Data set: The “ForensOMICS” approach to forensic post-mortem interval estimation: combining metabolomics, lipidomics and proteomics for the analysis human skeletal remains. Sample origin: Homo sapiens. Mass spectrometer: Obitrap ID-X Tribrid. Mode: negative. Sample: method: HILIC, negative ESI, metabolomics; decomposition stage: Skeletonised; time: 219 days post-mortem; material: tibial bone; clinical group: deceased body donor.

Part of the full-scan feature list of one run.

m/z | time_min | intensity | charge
368.120 | 2.14 | 7.4e4 | -
715.475 | 2.14 | 6.4e4 | -
834.550 | 2.14 | 5.0e4 | -
827.448 | 2.14 | 2.9e4 | -
789.514 | 2.15 | 5.6e4 | -
617.516 | 2.15 | 5.5e4 | -
828.452 | 2.15 | 5.0e4 | -
616.985 | 2.15 | 4.9e4 | -
353.229 | 2.15 | 4.8e4 | -
505.315 | 2.15 | 4.2e4 | -
732.434 | 2.15 | 3.4e4 | -
703.443 | 2.15 | 3.3e4 | -
662.990 | 2.15 | 2.9e4 | -
681.001 | 2.16 | 1.2e5 | -
894.459 | 2.16 | 6.5e4 | 1
415.316 | 2.16 | 5.9e4 | -
617.382 | 2.16 | 5.6e4 | 1
727.102 | 2.16 | 4.8e4 | 1
644.383 | 2.16 | 4.4e4 | -
754.495 | 2.16 | 3.6e4 | -
387.095 | 2.16 | 3.6e4 | -
665.007 | 2.16 | 3.5e4 | -
495.047 | 2.16 | 3.0e4 | -
727.476 | 2.17 | 1.0e5 | -
481.351 | 2.17 | 8.4e4 | 1
600.107 | 2.17 | 3.7e4 | -
716.479 | 2.17 | 2.7e4 | -
756.509 | 2.18 | 9.5e4 | -
583.117 | 2.18 | 5.8e4 | -
851.480 | 2.18 | 5.6e4 | -
878.520 | 2.18 | 4.0e4 | -
459.309 | 2.18 | 3.6e4 | -
646.395 | 2.18 | 3.4e4 | -
573.088 | 2.18 | 3.3e4 | -
655.066 | 2.18 | 3.2e4 | -
853.496 | 2.19 | 1.5e5 | 1
659.115 | 2.19 | 1.1e5 | 1
685.362 | 2.19 | 4.1e4 | -
773.092 | 2.19 | 4.0e4 | -
459.292 | 2.19 | 3.8e4 | -
